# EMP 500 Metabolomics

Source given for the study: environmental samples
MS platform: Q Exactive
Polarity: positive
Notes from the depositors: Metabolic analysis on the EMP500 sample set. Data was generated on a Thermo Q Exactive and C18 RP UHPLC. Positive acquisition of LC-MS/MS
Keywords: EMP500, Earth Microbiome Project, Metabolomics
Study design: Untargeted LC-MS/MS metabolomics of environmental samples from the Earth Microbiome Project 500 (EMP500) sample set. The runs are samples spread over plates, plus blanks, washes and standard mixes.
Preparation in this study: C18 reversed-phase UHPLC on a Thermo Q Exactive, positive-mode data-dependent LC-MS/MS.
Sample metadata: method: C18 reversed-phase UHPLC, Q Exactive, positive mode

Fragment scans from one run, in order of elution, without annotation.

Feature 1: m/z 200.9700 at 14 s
m/z          Abund %
128.0193     100
190.9887     65
185.9854     46
186.9843     39
130.0167     36
129.0203     29
100.0243     20
162.9938     16
173.0410     15
146.0298     15

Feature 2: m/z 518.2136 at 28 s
m/z          Abund %
371.1453     100
353.1346     53
120.0807     28
335.1236     25
242.0872     21
224.0767     20
206.0662     16
372.1476     13
354.1383     7
307.1282     6

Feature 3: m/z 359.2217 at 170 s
m/z          Abund %
93.0698      100
105.0698     90
119.0855     90
131.0854     87
95.0854      86
81.0700      86
79.0544      79
341.2116     79
117.0698     77
91.0541      77

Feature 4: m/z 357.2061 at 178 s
m/z          Abund %
93.0699      100
81.0700      91
109.0648     89
79.0544      84
184.0735     84
357.2061     77
91.0542      76
105.0700     75
117.0698     74
131.0856     72

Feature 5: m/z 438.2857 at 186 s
m/z          Abund %
79.0545      100
93.0699      98
81.0701      97
131.0854     97
105.0698     95
91.0543      91
119.0857     90
70.0655      83
109.0649     81
117.0699     79

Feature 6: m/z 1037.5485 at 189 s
m/z          Abund %
502.2297     100
464.2835     32
148.0040     15
126.0219     13
465.2861     11
520.2426     10
486.2634     8
503.2341     8
201.1638     8
538.2579     8

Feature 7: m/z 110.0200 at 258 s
m/z          Abund %
87.0040      100
96.0092      11
77.9988      7
88.0041      5
86.0064      3
97.0094      3
72.9372      3
90.9475      2

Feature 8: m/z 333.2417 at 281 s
m/z          Abund %
81.0700      100
69.0701      87
93.0699      86
301.2154     69
91.0542      68
67.0545      65
131.0855     63
105.0699     60
119.0855     60
79.0543      58

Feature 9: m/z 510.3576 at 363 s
m/z          Abund %
510.3558     100
89.0600      15
73.0288      13
57.0705      11
71.0861      10
133.0861     8
430.0747     7
315.2195     6
159.1739     6

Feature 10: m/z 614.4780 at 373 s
m/z          Abund %
349.2736     100
179.1429     54
442.3313     23
443.3352     14
350.2776     8
245.1143     5
180.1466     4
71.0858      2

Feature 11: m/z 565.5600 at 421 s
m/z          Abund %
282.2783     100
310.3091     88
309.3254     34
281.2947     29
299.3059     23
327.3352     23
565.5624     7
396.3728     6
421.6550     5
95.9180      5

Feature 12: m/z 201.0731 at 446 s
m/z          Abund %
201.0732     100
116.0469     21
90.9766      13
160.0365     7
128.1435     2
112.9689     2

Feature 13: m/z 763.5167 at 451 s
m/z          Abund %
101.0709     100
59.0608      38
60.0448      10

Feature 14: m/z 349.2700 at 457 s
m/z          Abund %
349.2727     100
179.1434     57
293.2108     11
123.0805     10
211.9548     4

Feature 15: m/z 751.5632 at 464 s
m/z          Abund %
383.2193     100
751.5648     32
384.2219     10
161.1340     4
95.0859      3

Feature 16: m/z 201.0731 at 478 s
m/z          Abund %
201.0733     100
90.9765      12
116.0469     9
160.0364     7
128.1432     3
183.0922     1

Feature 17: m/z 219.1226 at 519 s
m/z          Abund %
87.0440      100
172.9538     55
200.1275     31
154.9424     22
84.9601      18
190.9652     14
149.0125     8
190.9512     6
69.0338      5
176.9728     4
